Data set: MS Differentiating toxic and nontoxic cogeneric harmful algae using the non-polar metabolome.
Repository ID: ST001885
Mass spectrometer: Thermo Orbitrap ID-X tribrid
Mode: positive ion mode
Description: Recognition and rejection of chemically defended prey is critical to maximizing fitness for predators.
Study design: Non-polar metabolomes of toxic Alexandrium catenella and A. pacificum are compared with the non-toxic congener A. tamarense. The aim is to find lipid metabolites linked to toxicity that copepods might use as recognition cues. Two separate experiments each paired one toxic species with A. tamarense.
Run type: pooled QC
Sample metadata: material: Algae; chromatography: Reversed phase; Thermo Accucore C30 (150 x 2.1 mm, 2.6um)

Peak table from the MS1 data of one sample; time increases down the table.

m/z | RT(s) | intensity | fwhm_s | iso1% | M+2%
478.389 | 169 | 8.1e5 | 4 | - | -
904.693 | 169 | 5.8e5 | 3 | 53 | -
934.641 | 169 | 5.8e5 | 5 | - | -
367.336 | 170 | 1.1e6 | 3 | 24 | -
656.510 | 170 | 6.5e5 | 3 | 42 | -
360.326 | 170 | 5.5e5 | 3 | - | -
874.640 | 170 | 9.4e5 | 4 | - | -
770.557 | 170 | 6.2e5 | 4 | - | -
946.641 | 170 | 6.1e5 | 5 | 66 | -
774.516 | 171 | 3.8e6 | 3 | 46 | 13
700.536 | 171 | 2.8e6 | 4 | 43 | -
864.575 | 171 | 5.7e5 | 8 | 51 | -
706.525 | 171 | 5.6e5 | 7 | 56 | -
338.342 | 171 | 7.3e5 | 6 | - | -
866.672 | 172 | 2.3e6 | 4 | 53 | 12
769.489 | 172 | 1.8e6 | 3 | 45 | -
1004.630 | 172 | 1.8e6 | 6 | 78 | 35
750.552 | 172 | 1.8e6 | 3 | 50 | 12
868.651 | 172 | 1.7e6 | 3 | 58 | 14
856.594 | 172 | 1.4e6 | 4 | - | -
904.724 | 172 | 1.1e6 | 3 | 65 | -
574.468 | 172 | 1.0e6 | 3 | 29 | -
1751.039 | 172 | 9.2e5 | 5 | - | -
902.614 | 172 | 8.3e5 | 7 | - | -
463.378 | 172 | 6.3e5 | 3 | - | -
984.577 | 172 | 6.1e5 | 7 | - | -
1377.969 | 172 | 6.0e5 | 3 | 82 | -
940.651 | 172 | 5.4e5 | 5 | 57 | -
333.242 | 173 | 3.7e6 | 3 | 18 | -
688.536 | 173 | 2.7e6 | 3 | 67 | -
340.357 | 173 | 1.6e6 | 4 | - | -
784.573 | 173 | 1.6e6 | 7 | 46 | -
635.467 | 173 | 8.9e5 | 4 | 31 | -
1046.677 | 173 | 7.8e5 | 3 | 71 | -
1060.693 | 173 | 7.1e5 | 4 | - | -
988.663 | 173 | 6.3e5 | 4 | - | -
816.641 | 173 | 6.1e5 | 3 | - | -
1559.952 | 173 | 4.5e6 | 4 | 100 | 60
712.515 | 173 | 2.9e6 | 6 | 44 | 10
736.515 | 173 | 1.9e6 | 7 | 59 | -
850.560 | 173 | 1.5e6 | 6 | 76 | 42
812.512 | 173 | 9.3e5 | 5 | - | -
905.574 | 173 | 8.2e5 | 3 | 58 | -
870.609 | 173 | 7.6e5 | 4 | - | -
1568.053 | 173 | 7.3e5 | 4 | 100 | 60
848.625 | 173 | 7.0e5 | 6 | 49 | -
654.494 | 173 | 5.5e5 | 5 | - | -
744.541 | 174 | 2.7e6 | 4 | 45 | 14
1562.962 | 174 | 1.3e6 | 4 | 35 | -
1750.036 | 174 | 8.2e5 | 6 | - | -
983.574 | 174 | 6.2e5 | 8 | - | -
857.597 | 174 | 5.9e5 | 4 | - | -
988.599 | 174 | 1.8e6 | 4 | 51 | 22
696.520 | 174 | 1.1e6 | 2 | 66 | -
530.442 | 174 | 8.0e5 | 5 | 50 | -
807.445 | 174 | 6.0e5 | 5 | 53 | -
437.483 | 175 | 3.4e6 | 4 | 32 | -
612.483 | 175 | 1.3e6 | 4 | 26 | -
975.667 | 175 | 1.2e6 | 3 | 60 | -
880.651 | 175 | 1.0e6 | 4 | 57 | -
840.641 | 175 | 9.7e5 | 4 | - | -
776.568 | 175 | 8.4e5 | 3 | 56 | -
804.264 | 175 | 1.5e6 | 4 | 51 | 44
958.698 | 175 | 1.2e6 | 6 | 69 | -
416.373 | 175 | 8.6e5 | 5 | - | -
354.409 | 175 | 8.3e5 | 4 | - | -
613.163 | 175 | 7.6e5 | 7 | - | -
830.578 | 175 | 7.4e5 | 3 | 70 | -
1000.599 | 175 | 7.4e5 | 3 | 76 | -
718.504 | 175 | 6.1e5 | 4 | 57 | -
740.546 | 175 | 5.6e5 | 6 | 72 | -
780.493 | 176 | 3.2e6 | 4 | 44 | 9
640.515 | 176 | 6.5e5 | 3 | 50 | -
772.573 | 176 | 1.5e6 | 4 | 58 | 16
436.342 | 176 | 1.2e6 | 6 | - | -
875.636 | 177 | 1.3e6 | 4 | 50 | 17
442.473 | 177 | 6.3e5 | 4 | 31 | -
506.441 | 177 | 6.0e5 | 3 | 38 | -
825.584 | 177 | 5.9e5 | 4 | 44 | -
437.435 | 177 | 5.7e5 | 4 | 46 | -
932.602 | 177 | 5.7e5 | 4 | 46 | -
796.615 | 178 | 2.4e6 | 3 | 50 | 13
759.661 | 178 | 1.1e6 | 5 | 67 | -
414.442 | 178 | 9.7e5 | 4 | 30 | -
871.620 | 178 | 1.7e6 | 3 | 64 | 20
391.366 | 178 | 1.2e6 | 3 | 30 | -
710.578 | 178 | 6.5e5 | 3 | 40 | -
413.421 | 178 | 5.7e5 | 6 | 42 | -
793.487 | 179 | 2.4e6 | 3 | 45 | 13
846.609 | 179 | 2.3e6 | 4 | 54 | -
767.486 | 179 | 9.4e5 | 3 | 57 | -
790.562 | 179 | 1.4e6 | 6 | 63 | -
816.562 | 179 | 6.9e5 | 4 | 47 | -
720.541 | 180 | 1.3e6 | 5 | 51 | 49
706.719 | 180 | 1.1e6 | 4 | 40 | -
1006.698 | 180 | 6.1e5 | 5 | 78 | 34
419.316 | 180 | 5.5e5 | 14 | 34 | -
612.164 | 180 | 2.1e6 | 9 | - | -
732.541 | 180 | 1.1e6 | 3 | 36 | -
838.528 | 180 | 1.0e6 | 3 | 54 | -
670.525 | 180 | 6.6e5 | 3 | 33 | -
1228.705 | 180 | 5.8e5 | 7 | 63 | -
795.505 | 180 | 5.4e5 | 3 | - | -
762.531 | 181 | 4.3e6 | 5 | 58 | 17
801.553 | 181 | 3.5e6 | 4 | 58 | 17
752.567 | 181 | 2.6e6 | 3 | 50 | 16
1611.984 | 181 | 2.6e6 | 3 | 77 | 41
771.589 | 181 | 2.0e6 | 4 | 65 | 13
633.452 | 181 | 1.9e6 | 3 | 41 | -
974.648 | 181 | 1.2e6 | 3 | 65 | 23
774.567 | 181 | 1.1e6 | 4 | - | -
1163.881 | 181 | 9.6e5 | 3 | 76 | 33
839.542 | 181 | 8.6e5 | 3 | - | -
882.609 | 181 | 8.5e5 | 3 | 55 | -
1751.052 | 181 | 7.2e5 | 3 | 94 | 69
331.227 | 181 | 6.9e5 | 3 | - | -
1651.021 | 181 | 6.2e5 | 2 | 88 | -
896.625 | 181 | 5.9e5 | 3 | 48 | -
752.589 | 181 | 2.7e6 | 4 | 45 | -
746.536 | 181 | 2.4e6 | 4 | 47 | 13
662.499 | 181 | 1.8e6 | 5 | 54 | 18
824.531 | 181 | 1.2e6 | 4 | 44 | -
621.472 | 181 | 9.4e5 | 2 | 40 | -
690.531 | 181 | 7.5e5 | 7 | 56 | -
829.584 | 181 | 6.1e5 | 3 | 37 | -
736.573 | 182 | 2.6e6 | 3 | 49 | -
727.591 | 182 | 1.9e6 | 3 | 35 | -
1007.570 | 182 | 6.4e5 | 5 | - | -
828.599 | 183 | 1.5e6 | 3 | 59 | -
508.556 | 183 | 6.1e5 | 3 | - | -
666.552 | 183 | 1.5e6 | 3 | 36 | -
830.509 | 183 | 1.2e6 | 3 | 43 | -
744.520 | 183 | 1.1e6 | 4 | 60 | -
772.551 | 183 | 1.1e6 | 3 | 38 | -
621.473 | 183 | 7.1e5 | 3 | 54 | -
639.483 | 183 | 6.1e5 | 6 | 56 | -
740.604 | 184 | 4.1e6 | 5 | 44 | 10
606.476 | 184 | 1.6e6 | 5 | 34 | -
978.615 | 184 | 3.2e6 | 4 | 52 | 17
661.465 | 184 | 2.8e6 | 3 | 41 | 10
674.535 | 184 | 7.2e5 | 9 | - | -
686.183 | 184 | 6.8e5 | 3 | - | -
367.336 | 184 | 5.9e5 | 3 | - | -
737.472 | 184 | 5.6e5 | 3 | - | -
788.531 | 185 | 4.6e6 | 4 | 50 | 13
758.557 | 185 | 3.3e6 | 4 | 49 | 11
1066.652 | 185 | 3.1e6 | 4 | 59 | 24
742.583 | 185 | 9.4e5 | 4 | - | -
710.557 | 185 | 8.9e5 | 3 | 42 | -
614.499 | 185 | 7.0e5 | 4 | 43 | -
660.505 | 185 | 6.3e5 | 3 | 38 | -
752.604 | 185 | 5.8e5 | 5 | - | -
1071.607 | 185 | 5.8e5 | 2 | - | -
794.489 | 185 | 5.4e5 | 3 | - | -
868.570 | 185 | 1.0e6 | 3 | 65 | -
675.676 | 185 | 9.9e5 | 4 | 46 | -
338.342 | 186 | 1.4e6 | 6 | - | -
682.525 | 186 | 1.2e6 | 6 | 42 | -
882.667 | 186 | 6.7e5 | 6 | - | -
822.609 | 186 | 6.2e5 | 2 | - | -
708.562 | 186 | 2.4e6 | 4 | 44 | -
796.572 | 186 | 5.5e5 | 12 | - | -
751.491 | 186 | 5.4e5 | 9 | - | -
884.625 | 187 | 1.0e6 | 4 | 58 | -
622.423 | 187 | 7.6e5 | 2 | - | -
764.547 | 187 | 5.5e5 | 3 | - | -
1616.014 | 187 | 2.7e6 | 3 | 92 | 50
1439.022 | 187 | 2.0e6 | 4 | 109 | 46
635.467 | 187 | 2.0e6 | 4 | 34 | -
333.242 | 187 | 1.3e6 | 3 | - | -
784.573 | 187 | 1.0e6 | 4 | 34 | -
646.504 | 187 | 9.5e5 | 8 | 47 | -
797.520 | 187 | 9.1e5 | 3 | - | -
898.640 | 187 | 6.0e5 | 4 | 82 | -
887.489 | 187 | 5.8e5 | 3 | - | -
860.625 | 187 | 5.6e5 | 8 | - | -
742.562 | 187 | 5.4e5 | 6 | - | -
644.489 | 187 | 5.4e5 | 7 | - | -
670.468 | 188 | 2.4e6 | 4 | 30 | -
622.525 | 188 | 1.5e6 | 4 | 45 | -
173.448 | 188 | 1.2e6 | 4 | - | -
840.543 | 188 | 9.4e5 | 4 | 46 | -
698.499 | 188 | 8.7e5 | 4 | - | -
740.546 | 188 | 7.6e5 | 4 | - | -
877.660 | 188 | 6.8e5 | 6 | - | -
760.573 | 189 | 1.5e6 | 4 | 46 | -
670.504 | 189 | 7.7e5 | 6 | - | -
826.546 | 189 | 1.8e6 | 3 | 52 | -
832.524 | 190 | 3.6e6 | 3 | 39 | 10
610.447 | 190 | 2.4e6 | 4 | 33 | -
762.531 | 190 | 2.2e6 | 3 | - | -
876.656 | 190 | 1.2e6 | 5 | - | -
841.579 | 190 | 9.3e5 | 8 | - | -
798.588 | 190 | 6.7e5 | 5 | - | -
1579.021 | 190 | 6.7e5 | 2 | - | -
938.672 | 190 | 6.0e5 | 8 | - | -
832.593 | 190 | 2.4e6 | 4 | 50 | 15
605.420 | 190 | 2.1e6 | 3 | 37 | -
587.410 | 190 | 1.5e6 | 3 | 42 | -
331.227 | 190 | 1.2e6 | 3 | 19 | -
